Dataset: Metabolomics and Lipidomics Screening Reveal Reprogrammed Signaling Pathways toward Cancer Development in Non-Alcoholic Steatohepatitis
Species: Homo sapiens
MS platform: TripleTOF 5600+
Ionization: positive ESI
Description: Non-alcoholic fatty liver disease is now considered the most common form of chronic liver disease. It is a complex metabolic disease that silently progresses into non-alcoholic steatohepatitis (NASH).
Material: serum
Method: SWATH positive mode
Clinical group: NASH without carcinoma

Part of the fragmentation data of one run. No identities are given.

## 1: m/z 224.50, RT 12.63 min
121.029:3 135.042:5 139.039:9 149.023:5 153.054:8 163.075:12 181.085:100 182.089:20 205.158:4

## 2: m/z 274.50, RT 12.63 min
121.033:5 149.024:100 150.028:9 181.086:29 205.085:4 207.128:4 219.175:22 220.180:5 223.098:14 263.091:10

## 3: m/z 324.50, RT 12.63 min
199.169:20 219.177:26 267.121:20 293.094:18 297.136:21 299.134:44 301.134:20 314.138:27 315.131:100 320.294:41

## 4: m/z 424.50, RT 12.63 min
221.085:14 243.172:13 295.100:19 321.259:22 339.268:43 340.273:15 409.193:27 412.283:33 414.299:100 415.308:25

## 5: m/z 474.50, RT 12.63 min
341.017:54 412.285:83 414.306:33 429.089:40 430.294:41 432.309:100 433.316:47 445.123:43 463.269:52 466.317:43

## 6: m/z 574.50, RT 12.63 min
353.247:48 357.273:43 371.254:47 373.272:43 389.268:65 391.284:38 557.259:53 561.285:71 565.313:43 569.296:100

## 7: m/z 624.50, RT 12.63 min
339.266:10 414.301:23 415.306:8 432.310:100 433.315:39 450.323:76 451.328:33 472.300:10 608.333:13 610.177:8

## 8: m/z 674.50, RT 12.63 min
488.279:9 489.282:3 491.309:3 664.309:100 665.314:42 666.312:19 667.341:19 668.341:7 670.331:3

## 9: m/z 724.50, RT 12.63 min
120.080:11 159.090:13 499.112:11 702.265:100 703.260:66 704.250:30 705.286:27 708.401:10 719.231:27 720.229:11

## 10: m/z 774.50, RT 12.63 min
70.066:45 86.096:66 120.080:86 129.102:62 130.065:44 159.091:100 755.380:47 762.903:54 763.410:46 764.424:45

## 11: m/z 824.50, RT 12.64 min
70.064:54 86.095:60 120.079:84 129.101:69 159.091:100 763.398:58 806.791:55 811.436:54 812.661:53 819.428:51

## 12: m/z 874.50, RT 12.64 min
120.079:96 129.101:94 159.090:92 854.305:73 855.452:76 855.559:79 856.712:78 856.838:92 859.450:74 861.227:100

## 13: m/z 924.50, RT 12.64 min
909.312:52 909.449:64 910.679:66 910.834:35 911.482:35 911.995:100 912.195:36 912.875:36 913.364:69 914.619:38

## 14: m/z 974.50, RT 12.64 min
968.533:37 969.989:32 970.589:39 970.932:28 971.511:43 972.024:100 972.116:51 972.505:30 972.715:28 972.973:28

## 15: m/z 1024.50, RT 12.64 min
1005.203:99 1006.585:72 1008.098:94 1008.340:95 1009.195:61 1009.642:84 1010.514:71 1011.110:100 1012.627:99 1014.059:74

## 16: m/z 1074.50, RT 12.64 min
1051.054:100 1051.494:77 1052.541:71 1052.967:80 1053.062:92 1054.631:71 1055.504:73 1055.913:69 1056.174:70 1069.926:76

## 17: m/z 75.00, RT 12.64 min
53.000:17 56.050:12 59.048:100 60.047:7 61.030:18 65.041:10 69.046:4 70.063:4 72.044:4 73.064:4

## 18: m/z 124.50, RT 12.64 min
55.054:28 58.065:45 59.048:80 59.073:21 65.040:53 72.081:25 73.063:24 77.038:19 91.054:18 118.085:100

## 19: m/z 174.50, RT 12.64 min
105.071:28 127.047:31 135.045:68 149.024:100 151.110:49 153.057:79 161.093:31 162.114:31 163.074:73 170.098:28

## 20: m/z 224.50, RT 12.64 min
121.027:3 139.038:8 149.023:4 153.054:6 163.076:8 181.086:100 182.090:16 205.157:5

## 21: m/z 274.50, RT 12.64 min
121.028:5 149.023:100 150.027:11 181.087:21 185.083:4 201.049:4 205.087:5 219.174:19 223.098:13 263.088:6

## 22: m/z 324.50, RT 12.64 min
293.171:81 294.178:55 297.125:75 299.141:51 301.143:53 311.105:61 315.133:100 316.247:66 320.297:96 321.280:53

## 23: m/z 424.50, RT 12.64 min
161.132:12 185.123:16 321.260:24 337.248:15 339.267:57 340.272:15 409.192:12 412.291:35 414.299:100 415.304:28

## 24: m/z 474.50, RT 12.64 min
341.015:57 412.284:100 414.295:57 429.088:39 430.295:40 432.312:83 433.315:43 445.126:50 463.267:46 466.317:40

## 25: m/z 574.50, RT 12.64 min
357.274:52 371.261:52 373.271:61 389.262:100 391.279:52 551.226:59 553.295:48 557.242:64 564.355:49 569.289:60

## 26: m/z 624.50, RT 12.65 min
339.268:10 355.073:8 414.300:22 415.308:9 432.314:100 433.318:37 450.324:77 451.329:26 608.350:11 610.183:11

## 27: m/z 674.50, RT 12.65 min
488.271:10 651.361:7 664.311:100 665.312:38 666.308:21 667.342:17 668.339:7 669.347:3 670.321:3

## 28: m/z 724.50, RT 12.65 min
120.078:15 526.235:18 702.266:100 703.196:16 703.261:51 704.262:24 705.270:21 719.235:22 720.246:14 721.229:18

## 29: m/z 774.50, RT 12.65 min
70.065:46 86.096:70 120.080:92 129.100:78 159.090:100 627.337:39 697.404:38 762.898:41 763.390:39 767.474:41

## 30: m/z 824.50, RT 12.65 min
86.096:77 120.081:100 129.102:76 159.092:98 683.863:49 762.892:47 806.609:84 806.790:46 810.298:83 811.402:62

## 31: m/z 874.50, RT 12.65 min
120.080:79 129.101:75 159.090:71 854.349:95 858.052:57 858.133:73 859.295:100 859.456:63 860.471:66 864.462:59

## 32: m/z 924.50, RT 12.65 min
909.313:69 910.561:61 910.668:47 910.792:52 911.995:44 912.089:61 913.441:64 914.674:86 915.943:100 917.481:52

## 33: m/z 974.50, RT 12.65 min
952.484:29 968.990:31 970.607:75 971.246:28 971.520:48 971.837:51 972.037:100 972.197:40 972.764:30 972.930:30

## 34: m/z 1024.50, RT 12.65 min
1006.622:51 1006.695:54 1006.822:51 1008.037:47 1008.248:53 1009.546:44 1009.697:100 1011.111:79 1011.212:49 1012.527:59

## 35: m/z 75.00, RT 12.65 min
53.002:13 55.056:6 56.965:7 59.048:100 60.048:5 61.034:17 65.040:3 69.044:16 70.064:4

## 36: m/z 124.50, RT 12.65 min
55.057:28 58.066:65 59.050:71 59.074:29 65.039:41 73.067:49 118.088:100 120.045:31 121.032:34 122.097:30

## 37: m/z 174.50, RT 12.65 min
91.054:46 105.072:45 121.029:37 130.068:41 135.046:100 139.040:55 144.087:46 149.024:86 152.141:38 163.076:84

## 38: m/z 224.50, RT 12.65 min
139.038:7 149.023:5 153.053:6 159.065:4 163.074:9 181.085:100 182.088:21 195.103:4 205.158:6 220.182:4

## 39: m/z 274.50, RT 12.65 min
121.029:5 149.024:100 150.028:11 163.077:4 181.087:23 205.085:10 219.175:15 223.097:13 263.092:4 270.268:4

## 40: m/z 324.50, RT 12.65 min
152.061:41 293.091:35 293.176:44 299.138:80 307.191:71 311.204:52 315.133:100 317.020:38 320.151:41 320.299:64

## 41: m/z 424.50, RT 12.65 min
207.033:16 295.099:20 321.258:16 339.270:32 409.195:24 412.284:31 413.160:13 413.298:13 414.299:100 415.307:23

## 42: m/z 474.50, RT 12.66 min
341.018:63 412.284:82 413.292:40 414.297:51 429.087:48 432.309:100 433.309:53 445.120:37 463.270:41 466.319:42

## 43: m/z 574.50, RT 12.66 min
355.265:85 371.265:57 389.267:82 391.290:100 561.258:94 563.304:48 565.304:81 566.351:57 567.308:83 571.288:59

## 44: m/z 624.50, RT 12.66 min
339.269:8 355.068:7 414.300:22 432.310:100 433.315:37 450.322:68 451.326:25 472.301:10 608.343:10 610.177:8

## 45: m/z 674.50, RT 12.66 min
488.267:8 651.334:5 664.310:100 665.314:40 666.313:21 667.339:19 668.344:6

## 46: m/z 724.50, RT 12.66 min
159.092:16 526.235:17 702.265:100 703.258:88 704.245:41 705.287:26 719.234:16 719.389:16 720.235:20 721.209:23

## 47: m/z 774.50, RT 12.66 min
70.064:43 86.096:71 120.080:92 129.101:72 130.063:41 159.090:100 759.370:42 762.423:43 763.398:57 767.370:48

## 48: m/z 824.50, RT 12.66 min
70.064:55 86.095:70 120.079:100 129.101:83 159.090:98 762.894:47 783.415:43 806.446:51 810.317:44 814.429:48

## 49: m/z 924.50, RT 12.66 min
908.103:39 909.441:39 910.724:100 911.950:48 912.146:32 913.193:30 913.332:44 914.681:30 915.970:33 921.147:33

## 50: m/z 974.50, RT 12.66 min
970.462:54 970.663:32 970.963:38 971.416:36 971.798:33 971.914:72 972.015:81 972.127:100 972.288:39 972.898:47

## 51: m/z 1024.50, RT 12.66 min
1006.578:64 1006.736:57 1008.158:92 1008.371:65 1009.628:100 1009.727:66 1010.965:55 1011.215:67 1012.509:51 1013.998:62

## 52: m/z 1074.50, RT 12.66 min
1049.890:41 1050.907:43 1051.161:57 1051.433:52 1051.549:100 1051.730:49 1054.520:46 1054.689:42 1055.458:40 1071.611:41

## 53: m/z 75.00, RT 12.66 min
53.003:17 53.038:6 56.050:4 58.995:3 59.052:100 60.049:9 61.039:25 69.047:4 70.066:6 72.081:9

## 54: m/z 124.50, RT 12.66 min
58.065:63 59.049:72 59.072:22 65.039:24 73.064:16 91.057:21 108.078:16 118.085:100 121.031:17 122.095:18

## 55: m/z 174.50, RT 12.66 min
93.062:56 133.067:57 135.042:65 139.041:48 149.024:100 152.043:48 157.090:43 161.099:43 163.077:58 170.097:54

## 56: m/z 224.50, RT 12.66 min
121.028:4 139.039:8 149.023:5 153.054:5 163.076:10 181.085:100 182.088:18 205.158:3

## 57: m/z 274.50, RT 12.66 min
121.030:9 149.025:100 150.027:12 181.088:26 203.144:4 205.085:5 219.176:19 223.098:8 259.205:5 263.093:5

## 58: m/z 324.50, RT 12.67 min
269.129:61 285.126:56 293.175:60 299.146:91 301.144:54 307.257:69 315.144:100 316.248:68 317.113:53 320.295:73

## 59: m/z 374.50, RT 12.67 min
129.057:26 149.024:100 335.220:26 353.245:30 354.237:40 355.070:29 355.255:29 365.130:68 371.232:27 372.279:25

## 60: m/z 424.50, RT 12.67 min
76.039:10 221.082:10 295.105:14 339.269:23 410.173:12 411.158:15 412.284:32 413.289:23 414.300:100 415.308:17

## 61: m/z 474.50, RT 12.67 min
341.018:90 412.289:96 413.292:51 414.299:80 429.093:66 430.300:50 432.312:84 445.121:61 463.263:58 466.317:100

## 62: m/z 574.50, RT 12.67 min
355.272:64 373.277:66 389.270:100 391.290:65 551.284:67 553.283:68 561.265:58 565.308:74 566.208:56 571.231:56

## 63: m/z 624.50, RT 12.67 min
339.271:9 414.302:22 415.308:7 432.312:100 433.317:39 450.324:75 451.328:29 608.345:10 610.187:10 611.184:7

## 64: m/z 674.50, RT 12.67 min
488.272:8 489.289:3 651.339:7 664.308:100 665.310:41 666.311:20 667.335:19 668.351:5 669.343:4 670.319:4

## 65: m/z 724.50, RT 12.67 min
86.098:13 120.083:15 159.095:17 702.268:100 703.201:17 703.269:51 704.274:24 705.297:17 708.269:18 719.242:32

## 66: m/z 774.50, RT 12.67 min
70.066:41 86.098:57 120.082:88 129.104:57 159.094:100 217.084:37 758.218:47 762.910:59 763.410:37 765.509:34

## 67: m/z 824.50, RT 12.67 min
70.067:43 86.098:63 120.082:97 129.104:83 159.093:100 763.408:45 804.498:44 809.132:52 809.755:48 810.234:47

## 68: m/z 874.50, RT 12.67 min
120.082:53 129.103:47 159.093:66 763.403:48 855.691:47 856.784:63 856.944:48 858.131:59 859.246:100 860.427:76

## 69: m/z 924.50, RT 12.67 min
908.044:42 909.326:47 909.532:35 910.695:100 912.001:37 912.073:76 913.162:40 913.384:38 914.664:41 915.994:43

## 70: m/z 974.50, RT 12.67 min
963.111:38 968.479:29 969.215:30 970.580:100 970.799:33 971.896:42 972.005:55 972.101:93 972.263:34 972.998:32

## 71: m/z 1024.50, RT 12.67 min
1006.551:65 1006.782:67 1008.094:55 1008.240:92 1009.696:84 1010.685:54 1011.102:100 1012.433:57 1012.569:69 1015.580:58

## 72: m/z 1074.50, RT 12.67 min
1050.850:48 1051.053:58 1051.323:71 1051.541:52 1051.635:77 1052.523:52 1052.780:52 1052.954:100 1053.578:52 1053.793:51

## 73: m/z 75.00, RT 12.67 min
53.003:11 53.039:9 53.999:3 55.055:4 59.050:100 60.047:4 60.081:8 61.033:19 69.042:11 70.068:4

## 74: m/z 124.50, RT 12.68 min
58.066:29 59.049:66 59.072:23 65.040:27 72.079:19 73.064:30 108.080:18 114.091:24 118.084:100 121.030:34

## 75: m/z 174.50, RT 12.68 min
93.069:70 121.030:52 135.045:56 136.049:53 149.024:100 150.031:49 152.142:49 162.116:46 163.045:50 163.076:65

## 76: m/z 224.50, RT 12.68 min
121.028:3 139.039:7 149.023:4 152.047:4 153.056:7 163.075:10 181.085:100 182.088:17 205.157:4

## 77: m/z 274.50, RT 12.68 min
121.030:4 149.024:100 150.027:10 163.077:4 181.088:21 185.082:4 205.090:6 219.175:16 223.100:16 263.095:7

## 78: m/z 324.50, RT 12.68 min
201.049:60 219.176:33 271.102:54 297.129:42 299.138:57 311.120:35 315.136:100 316.254:69 317.115:42 320.296:34

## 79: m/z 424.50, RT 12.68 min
207.034:12 221.085:13 295.106:12 321.259:12 337.255:15 339.273:32 409.193:21 412.282:19 414.299:100 415.307:29

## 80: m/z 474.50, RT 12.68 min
341.020:100 369.123:53 412.283:91 429.094:54 430.302:71 432.311:100 433.315:59 445.122:94 446.126:61 466.320:71

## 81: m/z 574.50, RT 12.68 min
353.251:67 373.278:63 389.268:100 391.285:65 555.235:79 557.243:76 560.349:96 561.249:72 563.274:70 570.280:65

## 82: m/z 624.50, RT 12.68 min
339.266:8 414.302:21 415.308:11 432.310:100 433.315:40 450.321:70 451.326:26 472.300:12 608.343:10 610.187:12

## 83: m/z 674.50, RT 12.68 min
488.280:9 651.327:7 664.310:100 665.316:44 666.312:19 667.343:20 668.342:5 669.355:4 670.329:4

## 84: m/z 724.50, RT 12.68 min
120.081:18 129.102:14 159.091:14 702.271:100 703.271:56 704.265:26 705.258:15 706.331:15 719.247:18 719.380:13

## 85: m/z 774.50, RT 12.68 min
70.066:56 86.098:80 120.083:100 129.105:80 159.094:86 762.908:66 763.399:62 763.901:38 767.449:36 772.908:35

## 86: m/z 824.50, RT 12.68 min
70.066:59 86.098:80 120.082:96 129.104:83 159.094:100 217.084:47 763.405:43 783.441:43 807.959:75 812.484:60

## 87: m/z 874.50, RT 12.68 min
120.082:49 159.094:53 854.336:46 855.545:84 856.718:53 857.444:44 858.066:100 858.723:43 859.198:58 860.469:44

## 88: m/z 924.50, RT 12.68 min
909.375:44 909.476:58 910.669:42 910.787:60 912.005:100 912.826:36 913.307:54 914.645:79 914.797:46 916.074:36

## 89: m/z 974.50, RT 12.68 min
953.908:23 967.139:23 969.102:32 970.596:100 970.873:25 971.584:34 971.894:57 972.009:45 972.120:62 972.228:36

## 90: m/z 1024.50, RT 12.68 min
1006.557:35 1006.796:41 1008.083:37 1008.248:100 1009.647:71 1010.971:52 1011.132:57 1012.535:65 1013.904:35 1014.110:42

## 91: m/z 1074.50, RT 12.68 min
1051.439:59 1051.609:53 1052.268:51 1052.536:62 1052.939:100 1053.100:51 1053.298:49 1054.428:51 1054.569:65 1055.341:49

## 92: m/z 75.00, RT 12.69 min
53.004:18 53.037:11 56.049:5 58.881:9 58.999:7 59.050:100 60.051:11 61.033:22 69.047:13 70.066:7

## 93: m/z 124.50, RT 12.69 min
58.064:50 59.048:72 59.071:26 61.033:21 65.038:27 73.065:39 77.037:21 114.093:20 118.085:100 122.093:22

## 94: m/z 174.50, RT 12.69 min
65.041:80 77.039:86 79.054:72 91.056:100 105.072:65 107.050:80 117.071:61 135.044:52 149.024:81 163.041:56

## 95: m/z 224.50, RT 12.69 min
121.031:3 139.040:9 149.024:6 153.056:7 163.077:10 181.088:100 182.091:14 205.160:4

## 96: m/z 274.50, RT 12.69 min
149.024:100 150.026:12 163.076:4 181.085:19 205.085:5 219.174:12 223.096:10 239.145:4 263.090:5 270.279:3

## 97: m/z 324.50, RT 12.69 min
112.893:45 251.009:74 265.189:51 269.132:61 293.175:64 299.125:48 315.136:61 316.247:100 320.293:64 321.140:59

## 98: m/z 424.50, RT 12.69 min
175.141:17 207.033:22 221.088:23 321.258:24 339.268:62 409.198:38 412.286:27 413.291:22 414.297:100 415.300:22

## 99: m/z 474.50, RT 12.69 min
341.020:73 412.283:82 429.090:58 430.301:52 432.316:100 433.319:66 445.125:81 453.229:63 463.269:65 471.208:66

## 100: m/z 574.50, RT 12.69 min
373.271:69 374.285:66 389.267:70 551.280:55 553.260:55 559.310:59 561.234:61 565.302:68 569.304:100 571.268:74

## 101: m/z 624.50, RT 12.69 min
339.269:10 355.072:8 414.304:22 415.305:7 432.314:100 433.317:46 450.324:72 451.328:25 608.344:9 610.185:10

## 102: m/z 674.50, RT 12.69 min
488.280:8 489.286:3 651.333:5 664.312:100 665.317:43 666.313:22 667.333:22 668.341:6 670.316:4

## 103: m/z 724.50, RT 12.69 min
120.082:24 159.096:23 499.120:29 702.269:100 703.258:88 704.261:46 705.274:41 719.237:28 720.243:22 721.221:21

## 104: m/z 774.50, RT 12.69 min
70.066:48 86.097:69 120.082:100 129.103:66 159.093:100 217.082:48 627.346:48 648.336:49 758.214:69 764.398:53

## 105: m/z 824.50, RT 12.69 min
70.066:44 86.098:66 120.082:100 129.104:80 159.094:84 762.902:42 783.421:43 807.613:46 811.399:60 822.457:39

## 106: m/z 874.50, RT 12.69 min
120.082:73 129.102:71 159.092:88 855.684:67 856.743:100 856.929:65 857.958:69 858.425:63 858.703:72 860.571:78

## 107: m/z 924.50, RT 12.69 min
909.363:45 910.229:29 910.638:42 910.787:52 911.449:31 912.014:100 913.299:40 913.424:39 915.991:45 916.183:29

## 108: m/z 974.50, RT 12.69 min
941.762:26 953.005:32 970.518:30 970.675:78 971.850:47 971.958:100 972.072:65 972.268:28 972.534:25 972.987:34

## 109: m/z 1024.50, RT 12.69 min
1005.272:40 1006.561:43 1006.759:40 1008.154:100 1009.632:57 1011.016:40 1011.167:41 1011.282:37 1012.609:56 1013.985:41

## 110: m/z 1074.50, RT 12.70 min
1050.804:100 1051.145:53 1051.515:100 1051.633:55 1051.752:52 1052.166:54 1052.971:82 1053.124:88 1053.329:63 1054.514:95

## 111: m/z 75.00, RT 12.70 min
51.024:5 53.003:12 55.051:4 58.027:5 58.064:9 59.049:100 60.045:5 60.080:7 61.030:19 69.043:12

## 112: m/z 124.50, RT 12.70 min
55.053:17 58.065:41 59.049:50 65.037:32 73.063:16 77.038:18 111.065:16 114.091:17 118.085:100 121.030:25

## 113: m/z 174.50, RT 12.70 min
77.041:32 93.066:42 105.035:34 105.070:30 130.070:38 135.045:46 139.039:52 149.023:100 162.112:29 163.079:48

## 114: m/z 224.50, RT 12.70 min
139.039:8 149.024:7 153.055:7 163.076:12 181.086:100 182.089:16 205.158:3

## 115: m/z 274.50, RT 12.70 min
57.071:3 143.034:3 149.023:100 150.027:9 163.075:4 181.085:18 205.083:7 219.175:17 223.098:12 263.091:7

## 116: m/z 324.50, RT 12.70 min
112.894:61 219.172:67 301.046:81 301.162:66 305.202:66 311.212:100 315.133:75 316.246:75 320.300:57 321.292:76

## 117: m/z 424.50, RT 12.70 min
221.089:24 295.107:20 321.261:19 339.269:55 405.272:18 409.192:29 410.194:20 412.292:46 413.301:19 414.301:100

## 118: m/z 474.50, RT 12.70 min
341.018:88 412.283:51 414.298:52 429.086:58 430.293:59 432.310:100 433.320:48 445.118:59 463.266:58 471.196:44
